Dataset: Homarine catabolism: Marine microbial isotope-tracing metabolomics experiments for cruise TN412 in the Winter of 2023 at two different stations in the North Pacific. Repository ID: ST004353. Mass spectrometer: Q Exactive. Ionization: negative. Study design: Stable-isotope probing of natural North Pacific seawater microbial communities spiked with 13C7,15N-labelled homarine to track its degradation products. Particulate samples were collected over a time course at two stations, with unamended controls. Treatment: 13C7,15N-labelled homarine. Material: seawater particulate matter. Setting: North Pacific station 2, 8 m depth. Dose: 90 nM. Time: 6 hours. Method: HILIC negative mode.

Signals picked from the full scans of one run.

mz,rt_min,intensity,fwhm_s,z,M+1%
275.202,1.37,6.0e4,12,-,-
311.169,1.37,5.6e4,28,-,-
151.039,1.37,3.8e4,24,-,-
301.048,1.38,1.5e5,8,-,-
315.064,1.38,8.1e4,8,-,-
429.073,1.38,4.8e4,15,-,-
287.033,1.41,8.7e4,6,-,-
227.202,1.43,2.8e5,12,1,16
247.170,1.43,1.8e5,10,1,26
61.027,1.43,7.6e4,13,-,-
134.059,1.43,5.1e4,17,-,-
323.223,1.43,4.6e4,16,-,-
293.176,1.44,4.2e5,11,1,20
225.186,1.44,1.7e5,14,1,14
309.171,1.44,9.9e4,12,-,-
251.202,1.44,7.1e4,9,-,-
115.029,1.44,5.4e4,10,-,-
201.078,1.44,5.3e4,25,-,-
239.129,1.44,5.1e4,6,-,-
269.212,1.44,4.2e4,16,-,-
187.073,1.44,3.9e4,9,-,-
237.035,1.46,1.2e5,6,-,-
359.223,1.46,7.7e4,11,-,-
387.170,1.46,6.5e4,9,-,-
61.005,1.46,4.7e4,9,-,-
61.017,1.47,3.0e5,8,-,-
221.154,1.47,4.5e4,20,-,-
199.170,1.49,3.7e5,11,1,11
115.039,1.49,4.1e4,18,-,-
61.017,1.50,3.1e5,4,-,-
401.088,1.52,8.2e4,11,-,-
203.013,1.52,4.7e4,6,-,-
289.181,1.52,4.4e4,9,-,-
248.080,1.55,8.8e4,17,-,-
329.128,1.55,6.1e4,8,-,-
162.982,1.56,2.4e5,5,-,-
185.154,1.56,8.9e4,10,-,-
272.260,1.56,4.0e4,10,-,-
90.009,1.58,2.0e5,10,-,-
118.991,1.58,1.9e5,5,-,-
61.002,1.58,1.1e5,7,-,-
146.035,1.58,7.6e4,16,-,-
239.106,1.58,5.5e4,39,-,-
150.030,1.58,5.5e4,12,-,-
144.056,1.60,1.7e5,14,-,-
142.040,1.60,6.8e4,9,-,-
174.067,1.60,6.3e4,50,-,-
171.138,1.61,3.5e5,9,1,14
225.113,1.61,7.4e4,4,-,-
114.935,1.61,4.3e4,12,-,-
111.055,1.63,3.9e5,7,-,-
110.035,1.63,3.7e5,7,-,-
122.035,1.63,3.6e5,7,-,-
138.066,1.63,3.4e5,6,-,-
159.067,1.63,3.3e5,8,-,-
124.051,1.63,3.3e5,7,-,-
66.008,1.63,3.2e5,12,-,-
95.024,1.63,3.1e5,7,-,-
65.997,1.63,2.8e5,7,-,-
186.078,1.63,2.8e5,9,-,-
107.024,1.63,2.7e5,6,-,-
108.056,1.63,2.6e5,7,-,-
177.078,1.63,2.5e5,6,-,-
175.062,1.63,2.2e5,6,-,-
97.040,1.63,2.1e5,6,-,-
134.071,1.63,1.9e5,6,-,-
67.029,1.63,1.8e5,6,-,-
116.024,1.63,1.8e5,7,-,-
69.008,1.63,1.8e5,16,-,-
93.008,1.63,1.8e5,8,-,-
108.019,1.63,1.7e5,7,-,-
161.083,1.63,1.6e5,6,-,-
189.078,1.63,1.5e5,7,-,-
162.078,1.63,1.5e5,7,-,-
210.059,1.63,1.4e5,10,-,-
161.046,1.63,1.3e5,6,-,-
94.029,1.63,1.2e5,5,-,-
187.062,1.63,1.2e5,20,-,-
160.062,1.63,1.1e5,9,-,-
133.040,1.63,1.1e5,7,-,-
137.035,1.63,1.0e5,12,-,-
165.077,1.63,1.0e5,7,-,-
127.050,1.63,9.0e4,5,-,-
104.024,1.63,8.9e4,8,-,-
148.062,1.63,8.4e4,16,-,-
137.046,1.63,8.0e4,8,-,-
95.060,1.63,8.0e4,10,-,-
94.040,1.63,7.9e4,6,-,-
84.044,1.63,7.9e4,38,-,-
274.049,1.63,7.8e4,10,-,-
176.082,1.63,7.7e4,19,-,-
113.035,1.63,7.7e4,19,-,-
188.057,1.63,7.6e4,7,-,-
84.008,1.63,7.6e4,29,-,-
201.078,1.63,7.5e4,12,-,-
210.078,1.63,7.5e4,9,-,-
135.030,1.63,7.1e4,12,-,-
93.045,1.63,6.2e4,17,-,-
151.062,1.63,6.1e4,18,-,-
61.027,1.63,5.8e4,13,-,-
449.203,1.63,5.8e4,10,-,-
139.050,1.63,5.7e4,10,-,-
123.019,1.63,5.7e4,15,-,-
85.040,1.63,5.5e4,10,-,-
201.089,1.63,5.0e4,6,-,-
112.039,1.63,5.0e4,13,-,-
191.057,1.63,5.0e4,9,-,-
146.046,1.63,4.9e4,6,-,-
115.050,1.63,4.8e4,9,-,-
228.089,1.63,4.8e4,9,-,-
147.030,1.63,4.7e4,23,-,-
196.062,1.63,4.7e4,19,-,-
137.071,1.63,4.2e4,10,-,-
173.005,1.63,3.9e4,8,-,-
163.062,1.64,4.2e5,8,-,-
123.055,1.64,4.2e5,7,-,-
283.264,1.64,4.1e5,397,-,-
171.067,1.64,3.9e5,7,-,-
150.066,1.64,3.8e5,7,-,-
131.035,1.64,3.7e5,14,-,-
147.067,1.64,3.7e5,7,-,-
118.040,1.64,3.7e5,8,-,-
134.035,1.64,3.6e5,7,-,-
157.051,1.64,3.4e5,7,-,-
96.056,1.64,2.7e5,7,-,-
162.067,1.64,2.4e5,7,-,-
146.071,1.64,2.1e5,7,-,-
198.078,1.64,1.8e5,6,-,-
135.067,1.64,1.7e5,8,-,-
173.083,1.64,1.7e5,8,-,-
121.040,1.64,1.6e5,7,-,-
172.062,1.64,1.6e5,8,-,-
149.046,1.64,1.6e5,7,-,-
99.019,1.64,1.4e5,14,-,-
200.094,1.64,1.3e5,6,-,-
190.073,1.64,1.2e5,10,-,-
89.013,1.64,1.2e5,15,-,-
135.055,1.64,1.1e5,14,-,-
125.035,1.64,1.1e5,6,-,-
225.089,1.64,1.0e5,7,-,-
160.051,1.64,1.0e5,7,-,-
202.073,1.64,1.0e5,8,-,-
84.019,1.64,9.2e4,10,-,-
174.078,1.64,8.7e4,8,-,-
156.056,1.64,8.6e4,21,-,-
191.093,1.64,8.5e4,8,-,-
114.019,1.64,8.3e4,11,-,-
185.083,1.64,8.0e4,12,-,-
173.046,1.64,7.5e4,7,-,-
183.067,1.64,7.5e4,12,-,-
123.067,1.64,7.5e4,15,-,-
313.145,1.64,7.1e4,9,-,-
164.082,1.64,6.9e4,21,-,-
199.073,1.64,6.8e4,8,-,-
158.046,1.64,6.8e4,12,-,-
165.040,1.64,6.5e4,6,-,-
158.072,1.64,6.1e4,11,-,-
93.020,1.64,6.0e4,13,-,-
138.030,1.64,5.9e4,16,-,-
164.046,1.64,5.8e4,11,-,-
72.008,1.64,5.7e4,17,-,-
115.029,1.64,5.7e4,14,-,-
149.082,1.64,5.6e4,10,-,-
117.045,1.64,5.5e4,12,-,-
176.057,1.64,5.2e4,7,-,-
119.035,1.64,5.0e4,6,-,-
155.036,1.64,4.8e4,9,-,-
243.100,1.64,4.7e4,16,-,-
187.073,1.64,4.7e4,10,-,-
117.020,1.64,4.5e4,13,-,-
184.007,1.64,4.5e4,39,-,-
612.797,1.64,4.2e4,14,-,-
200.057,1.64,4.0e4,7,-,-
230.105,1.64,3.8e4,6,-,-
173.118,1.66,1.1e5,6,-,-
288.998,1.66,6.5e4,7,-,-
199.134,1.66,5.7e4,15,-,-
145.983,1.66,4.8e4,11,-,-
214.080,1.67,1.5e5,88,-,-
199.043,1.69,2.3e5,7,-,-
239.140,1.69,6.8e4,43,-,-
216.089,1.70,9.3e4,15,-,-
199.097,1.70,7.0e4,9,-,-
76.987,1.72,1.2e5,15,-,-
177.091,1.73,6.3e4,12,-,-
211.912,1.73,4.7e4,5,-,-
271.086,1.75,6.0e4,6,-,-
173.023,1.76,6.2e4,6,-,-
319.140,1.78,2.7e5,9,1,17
159.102,1.78,6.5e4,11,-,-
179.034,1.80,9.6e4,6,-,-
183.102,1.80,6.2e4,16,-,-
119.049,1.80,5.2e4,10,-,-
163.076,1.80,4.0e4,12,-,-
80.916,1.80,3.8e4,9,-,-
61.027,1.81,5.8e4,9,-,-
114.935,1.81,4.2e4,5,-,-
214.968,1.84,3.0e5,7,-,-
216.965,1.84,8.4e4,7,-,-
158.071,1.84,5.1e4,13,-,-
160.084,1.84,4.5e4,9,-,-
212.875,1.84,4.0e4,16,-,-
61.998,1.86,1.1e5,334,-,-
165.019,1.86,8.5e4,7,-,-
473.283,1.86,4.8e4,29,-,-
377.983,1.86,4.4e4,28,-,-
116.927,1.87,3.9e5,32,-,-
249.977,1.87,3.2e5,586,-,-
117.091,1.87,1.6e5,13,-,-
197.082,1.87,8.0e4,8,-,-
506.832,1.87,4.4e4,17,-,-
114.934,1.87,4.2e4,7,-,-
61.002,1.89,2.1e5,6,-,-
61.027,1.89,8.2e4,17,-,-
61.017,1.90,2.8e5,12,-,-
211.912,1.90,5.7e4,33,-,-
283.638,1.90,4.5e4,337,-,-
212.018,1.90,4.4e4,65,-,-
214.082,1.92,1.3e5,16,-,-
228.089,1.93,4.5e4,7,-,-
129.091,1.95,2.2e5,7,-,-
135.044,1.95,7.3e4,7,-,-
311.169,1.95,4.1e4,30,-,-
151.062,1.95,3.8e4,6,-,-
185.027,1.97,9.3e4,7,-,-
242.176,1.98,2.0e5,8,-,-
61.036,1.98,7.5e4,17,-,-
148.112,1.98,4.4e4,46,-,-
171.102,2.00,1.4e5,19,-,-
112.984,2.01,1.2e5,5,-,-
145.086,2.01,9.4e4,7,-,-
114.935,2.01,5.1e4,8,-,-
173.118,2.01,4.7e4,7,-,-
213.964,2.01,4.1e4,7,-,-
227.092,2.06,6.8e4,16,-,-
179.034,2.07,5.2e4,8,-,-
272.019,2.07,4.2e4,33,-,-
224.985,2.11,1.6e5,6,-,-
300.182,2.12,1.7e5,9,-,-
193.108,2.12,9.8e4,7,-,-
284.268,2.12,9.7e4,74,-,-
105.055,2.12,7.1e4,7,-,-
199.007,2.14,1.1e5,6,-,-
179.038,2.15,2.3e5,5,-,-
154.087,2.15,8.4e4,24,-,-
146.024,2.15,4.3e4,47,-,-
138.019,2.17,1.1e5,6,-,-
137.023,2.17,1.1e5,5,-,-
104.024,2.17,6.6e4,17,-,-
149.060,2.18,3.3e5,5,1,10
129.055,2.18,1.1e5,6,-,-
61.004,2.18,6.0e4,20,-,-
123.030,2.18,4.6e4,8,-,-
228.160,2.18,3.9e4,7,-,-
61.017,2.20,3.9e5,10,-,-
61.027,2.20,6.0e4,28,-,-
180.033,2.20,4.7e4,5,-,-
93.000,2.21,2.1e5,5,-,-
61.002,2.21,1.3e5,12,-,-
283.119,2.21,7.9e4,8,-,-
183.102,2.21,4.9e4,6,-,-
337.906,2.21,4.0e4,41,-,-
92.021,2.23,4.1e5,5,-,-
66.009,2.23,3.9e5,6,-,-
171.011,2.23,3.9e5,5,-,-
109.051,2.23,6.6e4,10,-,-
137.046,2.23,5.8e4,8,-,-
149.082,2.23,4.5e4,10,-,-
193.073,2.23,4.1e4,9,-,-
305.125,2.24,5.6e4,6,-,-
225.161,2.26,3.0e5,8,1,13
61.017,2.26,2.9e5,6,-,-
241.072,2.26,7.2e4,7,-,-
163.039,2.26,4.8e4,5,-,-
131.070,2.27,2.5e5,4,-,-
213.044,2.27,1.4e5,5,-,-
157.086,2.27,1.4e5,6,-,-
243.100,2.27,5.0e4,11,-,-
136.051,2.29,2.5e5,8,-,-
245.103,2.29,1.5e5,5,-,-
143.070,2.29,1.0e5,6,-,-
173.118,2.29,9.2e4,4,-,-
161.046,2.29,8.0e4,10,-,-
199.061,2.29,6.7e4,6,-,-
208.110,2.29,5.9e4,6,-,-
188.093,2.29,5.6e4,24,-,-
431.244,2.29,4.3e4,6,-,-
178.062,2.29,4.3e4,11,-,-
191.057,2.29,4.2e4,17,-,-
169.086,2.29,3.9e4,4,-,-
87.044,2.30,2.5e5,43,-,-
98.955,2.30,1.7e5,8,-,-
90.970,2.30,1.2e5,20,-,-
96.959,2.30,8.4e4,8,-,-
115.039,2.30,5.8e4,18,-,-
379.116,2.30,5.1e4,6,-,-
151.039,2.30,5.0e4,21,-,-
61.005,2.30,5.0e4,19,-,-
179.057,2.30,4.8e4,11,-,-
139.050,2.30,4.5e4,13,-,-
184.007,2.30,4.4e4,8,-,-
101.060,2.32,2.4e5,6,-,-
233.103,2.33,9.3e4,6,-,-
116.927,2.35,3.1e5,42,-,-
80.964,2.38,3.0e5,24,-,-
180.957,2.40,5.2e4,29,-,-
265.129,2.44,5.4e4,12,-,-
79.956,2.44,4.5e4,11,-,-
209.045,2.46,1.1e5,11,-,-
136.051,2.47,4.2e5,8,-,-
107.043,2.47,3.5e5,6,-,-
172.062,2.47,1.4e5,23,-,-
114.019,2.47,8.6e4,20,-,-
72.008,2.47,5.2e4,40,-,-
115.050,2.47,5.1e4,10,-,-
112.050,2.47,4.2e4,9,-,-
99.055,2.47,3.9e4,12,-,-
311.169,2.49,3.8e4,27,-,-
312.011,2.50,7.8e4,14,-,-
179.093,2.52,4.1e4,7,-,-
110.035,2.55,3.1e5,12,-,-
76.987,2.55,1.8e5,4,-,-
94.029,2.55,1.2e5,16,-,-
158.035,2.55,4.3e4,8,-,-
214.082,2.57,1.2e5,31,-,-
95.975,2.61,4.2e4,66,-,-
61.017,2.63,4.0e5,9,-,-
162.902,2.63,7.7e4,10,-,-
212.236,2.63,4.6e4,28,-,-
337.906,2.63,4.5e4,17,-,-
211.912,2.63,4.0e4,9,-,-
61.017,2.64,2.7e5,5,-,-
211.073,2.64,6.7e4,18,-,-
164.899,2.64,6.0e4,12,-,-
377.983,2.64,5.3e4,47,-,-
189.089,2.64,4.8e4,37,-,-
94.003,2.64,4.8e4,7,-,-
119.048,2.64,4.0e4,16,-,-
114.019,2.66,8.8e4,13,-,-
61.027,2.66,6.5e4,15,-,-
114.935,2.66,4.6e4,6,-,-
122.035,2.69,2.8e5,13,-,-
172.070,2.70,4.1e4,11,-,-
136.051,2.72,4.3e5,19,-,-
90.009,2.72,2.1e5,35,-,-
179.057,2.72,5.8e4,17,-,-
143.035,2.72,4.4e4,18,-,-
115.050,2.74,4.6e4,22,-,-
87.008,2.74,3.8e4,43,-,-
61.017,2.77,3.2e5,8,-,-
211.912,2.77,4.9e4,8,-,-
61.017,2.81,3.0e5,8,-,-
193.073,2.83,5.7e4,62,-,-
243.100,2.83,5.7e4,32,-,-
176.057,2.83,4.9e4,40,-,-
100.003,2.83,4.1e4,6,-,-
122.035,2.84,4.4e5,8,-,-
133.051,2.84,4.3e5,18,-,-
114.935,2.84,7.8e4,10,-,-
125.071,2.84,4.7e4,23,-,-
154.061,2.84,4.1e4,28,-,-
124.059,2.84,4.0e4,9,-,-
148.070,2.84,3.8e4,16,-,-
108.019,2.86,2.5e5,19,-,-
93.028,2.86,5.7e4,21,-,-
66.017,2.86,5.3e4,15,-,-
311.169,2.86,4.4e4,6,-,-
114.935,2.87,7.8e4,6,-,-
166.062,2.87,7.0e4,14,-,-
61.027,2.87,6.8e4,32,-,-
154.998,2.87,4.4e4,9,-,-
151.039,2.87,4.1e4,19,-,-
84.019,2.90,1.6e5,4,-,-
135.030,2.90,1.4e5,8,-,-
94.004,2.90,9.3e4,12,-,-
137.046,2.90,8.7e4,22,-,-
76.003,2.90,6.5e4,34,-,-
178.073,2.90,4.6e4,18,-,-
112.051,2.90,4.6e4,19,-,-
176.093,2.90,4.4e4,12,-,-
164.065,2.90,4.4e4,13,-,-
149.071,2.90,4.1e4,7,-,-
126.030,2.90,3.9e4,16,-,-
93.018,2.90,3.8e4,30,-,-
213.089,2.92,9.1e4,24,-,-
473.283,2.92,5.6e4,57,-,-
197.083,2.92,4.2e4,14,-,-
200.057,2.94,4.7e4,40,-,-
61.036,2.97,6.6e4,23,-,-
87.044,2.98,2.7e5,42,-,-
152.985,2.98,4.2e4,7,-,-
108.044,2.98,4.0e4,20,-,-
199.170,2.98,4.0e4,16,-,-
139.062,2.98,4.0e4,27,-,-
122.035,3.01,2.6e5,8,-,-
119.048,3.01,6.6e4,17,-,-
272.019,3.06,5.5e4,58,-,-
214.081,3.11,1.3e5,22,-,-
125.035,3.14,2.1e5,33,-,-
127.050,3.14,8.9e4,28,-,-
